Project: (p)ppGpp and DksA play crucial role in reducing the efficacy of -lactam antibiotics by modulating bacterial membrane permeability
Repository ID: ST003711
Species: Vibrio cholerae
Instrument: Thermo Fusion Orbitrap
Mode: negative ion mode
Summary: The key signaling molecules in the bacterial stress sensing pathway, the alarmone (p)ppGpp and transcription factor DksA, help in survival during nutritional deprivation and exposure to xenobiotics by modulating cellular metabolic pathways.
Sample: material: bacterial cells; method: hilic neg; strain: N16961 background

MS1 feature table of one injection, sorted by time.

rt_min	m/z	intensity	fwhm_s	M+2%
2.12	325.079	2.8e4	14	-
2.12	558.489	2.7e4	14	-
2.12	123.022	2.7e4	9	-
2.12	117.929	2.6e4	16	-
2.12	292.071	2.6e4	16	-
2.12	314.726	2.5e4	18	-
2.12	392.653	2.4e4	12	-
2.12	404.632	2.3e4	14	-
2.12	630.425	2.2e4	14	-
2.12	262.759	2.1e4	12	-
2.12	464.588	2.1e4	11	-
2.12	184.986	2.0e4	16	-
2.12	240.793	1.9e4	14	-
2.12	390.655	1.9e4	14	-
2.12	478.565	1.9e4	14	-
2.12	486.554	1.8e4	11	-
2.12	706.354	1.8e4	14	-
2.12	320.074	1.6e4	11	-
2.12	174.957	1.5e4	11	-
2.12	560.486	1.4e4	14	-
2.12	708.352	1.3e4	12	-
2.12	244.788	1.3e4	21	-
2.12	394.650	1.2e4	14	-
2.12	524.195	1.1e4	9	-
2.12	388.659	1.1e4	14	-
2.12	287.089	9.8e3	9	-
2.12	544.513	9.5e3	12	-
2.12	420.251	9.2e3	41	-
2.12	83.014	9.0e3	16	-
2.12	300.749	8.8e3	14	-
2.12	780.288	7.9e3	12	-
2.12	302.746	7.6e3	11	-
2.12	710.349	7.5e3	11	-
2.12	376.279	7.2e3	20	-
2.12	687.480	7.1e3	20	-
2.12	159.103	7.0e3	41	-
2.12	470.580	6.5e3	11	-
2.12	778.290	5.5e3	9	-
2.15	78.035	4.3e4	11	-
2.15	119.947	3.4e4	14	-
2.15	556.492	2.9e4	14	-
2.15	135.921	2.8e4	41	-
2.15	221.950	2.7e4	9	-
2.15	554.495	2.4e4	14	-
2.15	98.025	2.4e4	62	-
2.15	466.585	2.2e4	12	-
2.15	540.518	1.9e4	12	-
2.15	324.023	1.9e4	9	-
2.15	688.383	1.9e4	11	-
2.15	204.028	1.8e4	9	-
2.15	538.521	1.7e4	12	-
2.15	542.515	1.7e4	12	-
2.15	704.357	1.7e4	12	-
2.15	286.861	1.6e4	7	-
2.15	614.451	1.6e4	14	-
2.15	632.422	1.6e4	14	-
2.15	199.001	1.6e4	9	-
2.15	114.934	1.4e4	18	-
2.15	692.378	1.1e4	11	-
2.15	435.270	9.7e3	80	-
2.15	462.591	9.0e3	14	-
2.15	618.445	8.6e3	12	-
2.15	552.498	8.5e3	12	-
2.15	137.918	8.4e3	37	-
2.15	94.030	7.9e3	7	-
2.15	343.823	7.9e3	7	-
2.15	118.927	7.8e3	14	-
2.15	990.106	7.6e3	9	-
2.15	702.360	7.6e3	11	-
2.15	562.484	6.5e3	7	-
2.15	391.297	6.3e3	37	-
2.15	183.103	6.1e3	39	-
2.18	179.983	4.5e4	11	-
2.18	96.970	3.7e4	16	-
2.18	267.039	3.2e4	7	-
2.18	155.865	3.2e4	16	-
2.18	240.924	2.2e4	9	-
2.18	325.089	1.7e4	11	-
2.18	190.012	1.7e4	9	-
2.18	468.583	1.5e4	14	-
2.18	616.448	1.5e4	12	-
2.18	690.380	1.4e4	12	-
2.18	201.802	1.3e4	21	-
2.18	181.980	1.1e4	7	-
2.18	628.427	9.7e3	14	-
2.18	686.386	8.4e3	9	-
2.18	213.186	8.4e3	98	-
2.18	317.099	8.3e3	16	-
2.18	612.454	8.2e3	11	-
2.18	359.716	8.0e3	37	-
2.18	193.816	7.4e3	28	-
2.18	112.988	7.4e3	28	-
2.18	127.076	7.1e3	14	-
2.18	143.978	6.7e3	39	-
2.18	380.889	6.0e3	12	-
2.18	179.842	6.0e3	7	-
2.18	406.950	5.9e3	14	-
2.18	361.713	5.9e3	18	-
2.18	118.041	5.8e3	11	-
2.18	600.474	5.0e3	11	-
2.21	424.247	4.9e4	14	-
2.21	473.218	3.8e4	85	-
2.21	110.976	2.8e4	9	-
2.21	181.027	1.8e4	11	-
2.21	80.965	1.8e4	7	-
2.21	98.967	1.6e4	16	-
2.21	262.039	1.5e4	12	-
2.21	344.099	1.4e4	9	-
2.21	372.276	1.0e4	35	-
2.21	306.039	9.9e3	7	-
2.21	284.062	9.3e3	9	-
2.21	146.966	9.0e3	9	-
2.21	387.091	8.5e3	7	-
2.21	988.108	8.4e3	9	-
2.21	400.307	7.8e3	41	-
2.21	375.249	7.6e3	23	-
2.21	219.846	7.4e3	27	-
2.21	199.134	7.1e3	43	-
2.21	285.783	7.1e3	34	-
2.21	507.581	6.1e3	7	-
2.21	310.116	6.0e3	21	-
2.21	600.390	5.7e3	7	-
2.21	256.094	5.4e3	14	-
2.21	192.959	5.3e3	21	-
2.24	118.931	4.1e4	39	-
2.24	115.004	3.3e4	32	-
2.24	259.816	2.4e4	30	-
2.24	120.928	1.4e4	37	-
2.24	102.957	1.1e4	34	-
2.24	634.419	9.6e3	12	-
2.24	434.004	8.0e3	32	-
2.24	215.905	7.3e3	9	-
2.24	248.973	6.1e3	14	-
2.24	127.017	5.9e3	12	-
2.24	164.072	5.5e3	14	-
2.24	177.845	5.5e3	9	-
2.27	254.935	4.1e4	7	-
2.27	218.983	3.5e4	11	-
2.27	413.095	2.5e4	9	-
2.27	239.988	2.0e4	9	-
2.27	243.028	1.5e4	11	-
2.27	126.067	1.3e4	18	-
2.27	229.012	1.3e4	11	-
2.27	290.064	1.2e4	16	-
2.27	99.045	1.1e4	21	-
2.27	673.965	1.0e4	20	-
2.27	398.028	9.8e3	27	-
2.27	257.240	8.2e3	71	-
2.27	307.889	8.2e3	9	-
2.27	203.009	7.8e3	9	-
2.27	139.975	7.5e3	27	-
2.27	408.057	7.5e3	9	-
2.27	171.043	5.7e3	18	-
2.27	269.916	5.7e3	7	-
2.27	102.064	5.1e3	16	-
2.30	228.942	4.0e4	9	-
2.30	212.968	2.8e4	9	-
2.30	311.027	2.5e4	7	-
2.30	302.899	2.5e4	12	-
2.30	304.897	2.5e4	21	-
2.30	189.034	2.0e4	20	-
2.30	156.007	1.3e4	9	-
2.30	230.940	1.3e4	9	-
2.30	232.976	1.3e4	35	-
2.30	255.961	1.2e4	9	-
2.30	220.980	1.1e4	9	-
2.30	305.892	1.0e4	7	-
2.30	214.966	1.0e4	9	-
2.30	127.015	8.6e3	30	-
2.30	170.024	8.4e3	21	-
2.30	306.893	7.2e3	25	-
2.33	309.026	3.8e4	7	-
2.33	266.923	3.1e4	30	-
2.33	173.005	3.1e4	30	-
2.33	192.990	2.4e4	30	-
2.33	322.868	2.3e4	28	-
2.33	366.095	2.3e4	9	-
2.33	389.120	1.7e4	11	-
2.33	268.920	1.6e4	28	-
2.33	234.976	1.6e4	39	-
2.33	286.891	1.4e4	28	-
2.33	291.049	1.2e4	7	-
2.33	201.026	1.1e4	32	-
2.33	194.987	7.2e3	27	-
2.33	158.995	7.0e3	37	-
2.33	316.970	6.4e3	25	-
2.36	136.028	4.6e4	30	-
2.36	217.003	4.5e4	41	-
2.36	92.025	4.2e4	30	-
2.36	233.008	3.0e4	30	-
2.36	377.120	1.7e4	18	-
2.36	244.941	5.8e3	25	-
2.36	136.863	5.3e3	11	-
2.39	215.886	1.8e4	12	-
2.39	261.893	8.3e3	32	-
2.42	263.019	4.1e4	14	-
2.42	187.001	2.9e4	12	-
2.42	217.012	2.8e4	9	-
2.42	213.889	2.8e4	14	-
2.42	172.986	2.7e4	12	-
